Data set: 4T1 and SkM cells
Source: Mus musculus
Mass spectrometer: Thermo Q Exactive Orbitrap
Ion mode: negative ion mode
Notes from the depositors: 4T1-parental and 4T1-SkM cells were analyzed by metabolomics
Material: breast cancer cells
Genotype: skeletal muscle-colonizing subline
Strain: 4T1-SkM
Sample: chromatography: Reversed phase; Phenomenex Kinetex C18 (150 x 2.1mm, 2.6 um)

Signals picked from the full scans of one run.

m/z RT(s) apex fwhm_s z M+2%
173.117 190 3.3e3 8 - -
172.097 190 2.8e3 6 - -
108.019 190 3.8e4 4 - -
117.019 190 2.5e4 3 - -
99.924 190 1.6e4 10 - -
124.014 190 1.4e4 3 - -
133.014 190 1.2e4 5 - -
158.054 190 3.7e3 6 - -
208.062 190 2.6e3 4 - -
120.055 191 5.5e4 4 - -
118.931 191 4.3e4 8 - -
121.051 191 3.8e4 4 - -
118.040 191 3.6e4 4 - -
159.067 191 3.2e4 4 - -
213.089 191 1.8e4 4 - -
144.056 191 1.3e4 4 - -
125.899 191 1.2e4 3 - -
212.094 191 7.7e3 17 - -
169.958 191 5.6e3 27 - -
148.070 191 3.6e3 2 - -
309.174 191 3.4e3 16 - -
161.099 191 3.4e3 22 - -
221.067 191 3.3e3 5 - -
150.001 191 3.2e3 4 - -
344.979 191 2.8e3 5 - -
201.957 191 2.7e3 12 - -
587.339 191 1.9e4 69 - -
146.071 191 1.1e4 4 - -
239.105 191 6.5e3 2 - -
298.157 191 5.9e3 30 - -
162.078 191 5.3e3 5 - -
133.059 191 4.6e3 5 - -
85.003 191 4.2e3 15 - -
158.071 191 4.1e3 6 - -
266.116 191 4.0e3 5 - -
134.054 191 3.9e3 2 - -
612.331 191 2.4e3 3 - -
393.286 192 3.9e3 3 - -
437.304 192 2.6e3 5 - -
90.008 192 7.5e4 2 - -
91.029 192 3.8e4 4 - -
109.039 192 3.7e4 4 - -
116.024 192 3.6e4 2 - -
104.024 192 2.6e4 4 - -
93.008 192 2.6e4 2 - -
117.019 192 2.5e4 2 - -
136.050 192 2.2e4 4 - -
65.013 192 1.8e4 4 - -
110.035 192 1.7e4 4 - -
66.008 192 1.6e4 5 - -
68.013 192 1.5e4 4 - -
138.066 192 1.5e4 3 - -
107.037 192 1.4e4 4 - -
82.040 192 1.3e4 4 - -
177.077 192 1.2e4 6 - -
80.024 192 1.2e4 7 - -
165.077 192 8.7e3 9 - -
108.055 192 8.6e3 3 - -
94.040 192 7.0e3 13 - -
178.061 192 6.6e3 15 - -
164.046 192 5.9e3 3 - -
246.122 192 5.8e3 7 - -
137.046 192 5.4e3 5 - -
221.103 192 4.0e3 11 - -
487.418 192 3.7e3 11 - -
100.003 192 3.7e3 19 - -
111.007 192 2.5e3 7 - -
118.931 193 4.1e4 2 - -
172.957 193 1.2e4 24 - -
194.905 193 5.1e3 15 - -
108.901 193 4.7e3 16 - -
80.915 193 3.9e3 15 - -
78.917 193 3.8e3 5 - -
273.075 193 2.4e3 5 - -
125.899 193 9.7e3 3 - -
139.937 193 8.3e3 15 - -
677.449 193 3.7e3 18 - -
912.568 193 3.7e3 4 - -
460.330 193 3.6e3 3 - -
166.993 193 3.4e3 5 - -
671.351 193 3.2e3 2 - -
301.096 194 3.6e3 6 - -
215.051 194 2.7e3 3 - -
195.042 194 5.0e3 7 - -
183.067 195 8.0e3 3 - -
378.304 195 3.7e3 7 - -
187.133 195 2.7e3 3 - -
156.031 195 1.4e4 8 - -
185.046 195 4.7e3 4 - -
169.015 195 3.7e3 6 - -
90.008 196 8.1e4 3 - -
108.019 196 3.5e4 3 - -
116.024 196 2.7e4 9 - -
65.013 196 2.2e4 4 - -
117.019 196 2.1e4 3 - -
69.008 196 1.3e4 4 - -
94.003 196 9.3e3 5 - -
97.003 196 8.0e3 9 - -
123.030 196 5.3e3 8 - -
183.030 196 4.1e3 5 - -
